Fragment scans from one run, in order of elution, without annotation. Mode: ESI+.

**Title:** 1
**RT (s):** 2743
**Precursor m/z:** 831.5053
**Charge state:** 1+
# ProductMz  Height
283.0618  100
283.7026  8
549.6313  35
571.6189  36
589.7025  6
646.8049  5
813.9006  5
//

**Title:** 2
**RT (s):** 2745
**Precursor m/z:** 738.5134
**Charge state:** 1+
# ProductMz  Height
184.1563  5
278.2573  24
349.3793  71
364.4044  11
375.3748  27
390.4395  72
461.5237  39
472.4315  17
475.5802  15
498.4630  5
526.6063  39
584.5543  14
597.6963  24
598.6072  5
614.8029  4
640.6189  5
680.8029  5
720.6687  100
721.4895  9
//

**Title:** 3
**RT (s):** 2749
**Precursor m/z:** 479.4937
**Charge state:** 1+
# ProductMz  Height
123.1324  8
125.1374  5
137.1693  5
151.1516  10
211.2644  9
223.1716  5
244.2842  7
377.4558  8
395.4831  4
404.4969  100
418.6966  5
423.4531  91
443.4999  22
446.6897  4
448.8589  6
449.6977  7
451.6660  4
462.5532  39
//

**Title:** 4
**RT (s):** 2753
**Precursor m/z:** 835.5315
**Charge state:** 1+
# ProductMz  Height
184.2096  10
355.2248  13
357.3146  10
429.3324  11
473.4165  12
479.4475  17
481.5247  19
499.4297  19
505.4790  13
547.7877  9
549.7599  16
553.5940  50
575.7709  74
581.5598  20
636.6207  9
661.6055  10
703.9381  10
722.8093  9
723.8923  12
748.7896  20
759.8770  20
775.8990  17
776.8346  34
777.8602  15
799.9321  21
817.8169  100
818.6627  34
819.6267  9
//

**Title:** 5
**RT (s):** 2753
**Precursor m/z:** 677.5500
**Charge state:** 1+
# ProductMz  Height
184.0734  100
185.0771  27
186.0778  11
//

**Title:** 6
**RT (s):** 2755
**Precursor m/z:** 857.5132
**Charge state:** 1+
# ProductMz  Height
283.1634  100
575.7034  42
597.7036  54
615.7250  7
//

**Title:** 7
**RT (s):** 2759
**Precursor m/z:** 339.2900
# ProductMz  Height
109.1455  100
121.1476  54
135.1674  89
149.1387  79
149.9849  10
151.1295  50
167.1837  23
177.2123  31
193.2234  14
209.2490  23
255.3137  11
266.0023  64
283.3364  33
//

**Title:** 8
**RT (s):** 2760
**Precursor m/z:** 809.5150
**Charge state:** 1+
# ProductMz  Height
184.1561  71
185.1861  13
227.2670  30
496.7431  9
533.6111  10
546.4630  10
567.5116  9
624.7311  39
626.6826  12
667.5997  23
668.7361  45
678.5103  20
679.7283  14
698.0665  14
705.3214  11
729.0217  9
733.7036  16
747.0171  11
750.4037  35
751.8401  26
768.3717  10
769.9414  9
774.5948  38
775.9653  24
791.3380  32
791.9768  100
792.7495  33
800.9478  60
//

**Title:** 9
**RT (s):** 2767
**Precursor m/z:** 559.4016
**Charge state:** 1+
# ProductMz  Height
446.7559  7
501.8116  21
502.9111  100
504.4351  5
513.7040  9
514.7228  6
515.9027  6
523.7109  7
540.6683  16
541.6597  97
542.6197  13
//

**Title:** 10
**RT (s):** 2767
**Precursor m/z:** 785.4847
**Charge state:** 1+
# ProductMz  Height
184.0734  100
185.0770  8
307.1096  7
363.1718  64
419.2343  36
475.2971  9
//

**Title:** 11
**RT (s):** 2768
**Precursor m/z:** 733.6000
# ProductMz  Height
184.1226  100
184.9650  11
331.2395  7
476.8533  5
522.5463  7
548.7169  51
549.7427  9
551.7554  5
558.5964  7
585.6008  5
592.5879  68
604.6501  10
620.6982  6
621.7498  14
635.7260  6
657.7452  29
675.7045  67
676.6836  5
678.7590  8
686.5259  7
688.3340  4
697.8131  11
698.8909  4
701.8774  12
714.9042  28
715.8502  58
716.7842  24
722.8337  19
//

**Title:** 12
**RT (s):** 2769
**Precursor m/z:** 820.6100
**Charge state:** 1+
# ProductMz  Height
227.2166  76
227.8244  6
255.2538  100
255.9685  9
803.1129  10
803.8131  41
//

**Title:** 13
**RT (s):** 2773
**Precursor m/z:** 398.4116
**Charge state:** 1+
# ProductMz  Height
342.4047  100
370.6944  7
//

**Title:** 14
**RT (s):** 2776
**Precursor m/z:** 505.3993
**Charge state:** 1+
# ProductMz  Height
123.1560  16
193.2290  10
209.2120  11
223.2693  9
251.3096  9
261.2850  8
265.2408  14
379.6616  18
392.7631  12
431.6570  26
433.7356  12
445.6639  51
447.6560  31
449.5292  100
458.7448  8
459.7827  25
463.5682  12
469.7322  72
470.7402  11
473.7129  33
475.7209  10
488.6917  41
497.3804  11
//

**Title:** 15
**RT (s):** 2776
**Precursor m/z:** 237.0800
# ProductMz  Height
116.9681  54
134.9786  8
195.0362  100
237.0833  14
//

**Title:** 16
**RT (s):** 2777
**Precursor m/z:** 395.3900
# ProductMz  Height
97.0969  51
107.1390  15
109.1367  56
111.1468  96
125.1692  43
137.1478  30
139.1838  23
151.1996  41
163.2124  21
167.1941  32
177.1815  28
183.2225  11
191.2393  100
282.3546  20
324.4030  16
339.3762  28
360.2035  11
378.3927  28
//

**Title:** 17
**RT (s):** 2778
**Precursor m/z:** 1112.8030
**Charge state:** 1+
# ProductMz  Height
227.2007  99
255.2319  36
283.2635  100
//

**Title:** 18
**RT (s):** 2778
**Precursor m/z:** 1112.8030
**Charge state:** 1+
# ProductMz  Height
255.3205  78
256.1628  4
271.3056  8
284.0395  36
327.3181  9
415.4705  13
487.5738  5
531.4472  4
543.5991  7
569.6065  5
587.6450  4
631.6678  4
675.4800  4
869.9210  6
1095.0797  13
1096.0844  100
//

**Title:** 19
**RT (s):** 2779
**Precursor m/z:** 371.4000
# ProductMz  Height
116.9681  14
171.1126  5
195.0363  100
268.9501  7
310.9972  8
329.0077  10
353.0444  4
//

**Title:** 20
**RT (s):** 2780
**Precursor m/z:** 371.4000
# ProductMz  Height
129.1322  12
171.1896  11
195.1839  15
259.2588  32
259.9068  5
295.0713  9
311.3604  12
329.2599  67
353.4249  38
355.2683  100
//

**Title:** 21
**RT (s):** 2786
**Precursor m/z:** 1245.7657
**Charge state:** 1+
# ProductMz  Height
411.7026  20
507.5347  18
551.5540  7
634.6509  13
724.7325  22
728.7518  7
880.9347  49
955.0309  54
1043.0121  40
1066.8805  7
1081.5535  13
1083.7374  13
1088.0045  27
1092.1047  21
1104.2097  35
1115.9497  12
1131.9534  12
1134.2653  100
1135.5315  20
1157.9562  30
1172.2120  22
1185.6234  5
1210.1338  40
//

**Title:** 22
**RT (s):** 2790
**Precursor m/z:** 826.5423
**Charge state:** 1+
# ProductMz  Height
184.1794  45
227.2826  14
283.3127  7
423.3943  5
437.5351  5
470.3992  8
559.6140  5
560.5734  8
622.7302  4
629.8961  5
641.8677  5
643.7361  4
710.6538  4
714.8435  7
753.0553  5
754.7291  4
767.7687  9
768.7462  12
790.8976  12
793.0325  15
808.8055  100
809.9617  9
//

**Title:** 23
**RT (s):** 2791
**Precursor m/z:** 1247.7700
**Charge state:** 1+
# ProductMz  Height
323.3083  24
546.6992  27
599.7516  20
663.4235  16
799.7338  24
829.9739  16
831.2544  30
865.1570  26
881.7867  66
882.9258  87
897.2732  26
912.7783  23
940.8651  38
972.9158  18
993.0028  25
1008.6942  21
1024.1997  19
1042.9944  16
1044.9871  94
1109.3385  40
1136.3835  93
1165.0092  60
1166.5461  30
1188.1467  21
1217.2985  22
1230.3871  100
1231.3363  21
1244.9755  57
//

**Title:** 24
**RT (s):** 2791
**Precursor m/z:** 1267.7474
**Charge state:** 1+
# ProductMz  Height
388.1216  8
730.2386  4
902.6184  86
1064.6704  22
1267.7516  100
//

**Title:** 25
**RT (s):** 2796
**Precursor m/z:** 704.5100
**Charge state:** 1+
# ProductMz  Height
125.0001  4
184.0734  100
185.0770  23
186.0776  11
//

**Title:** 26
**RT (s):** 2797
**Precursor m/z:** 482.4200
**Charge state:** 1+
# ProductMz  Height
463.5647  4
464.7562  20
465.5445  100
//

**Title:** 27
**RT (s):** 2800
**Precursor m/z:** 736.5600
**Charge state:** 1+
# ProductMz  Height
549.6798  14
550.6682  20
551.7081  100
678.7585  13
718.7992  8
//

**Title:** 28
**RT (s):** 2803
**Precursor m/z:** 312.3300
# ProductMz  Height
118.1596  32
121.0398  19
125.1333  16
127.1705  22
153.1798  11
163.1610  24
179.0946  14
190.1865  13
249.3147  26
254.2995  75
255.2723  11
256.2917  39
265.2878  11
276.3190  100
293.3318  11
297.3461  11
298.3182  18
303.9410  32
//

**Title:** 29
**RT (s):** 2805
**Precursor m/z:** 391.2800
# ProductMz  Height
113.1405  36
135.1679  4
149.1055  100
167.0875  18
191.2207  6
261.1747  16
279.2413  94
279.8548  6
335.3992  33
//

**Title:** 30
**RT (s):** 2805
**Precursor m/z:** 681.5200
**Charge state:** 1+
# ProductMz  Height
184.0734  100
185.0771  39
186.0777  32
187.0813  4
//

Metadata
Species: Homo sapiens
Mass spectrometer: LTQ Orbitrap Velos
Preparation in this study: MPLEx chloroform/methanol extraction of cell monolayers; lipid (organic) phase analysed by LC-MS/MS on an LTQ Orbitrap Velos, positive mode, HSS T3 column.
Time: 12 h
Treatment: icMERS-CoV infection
Material: primary human airway epithelial cells
Method: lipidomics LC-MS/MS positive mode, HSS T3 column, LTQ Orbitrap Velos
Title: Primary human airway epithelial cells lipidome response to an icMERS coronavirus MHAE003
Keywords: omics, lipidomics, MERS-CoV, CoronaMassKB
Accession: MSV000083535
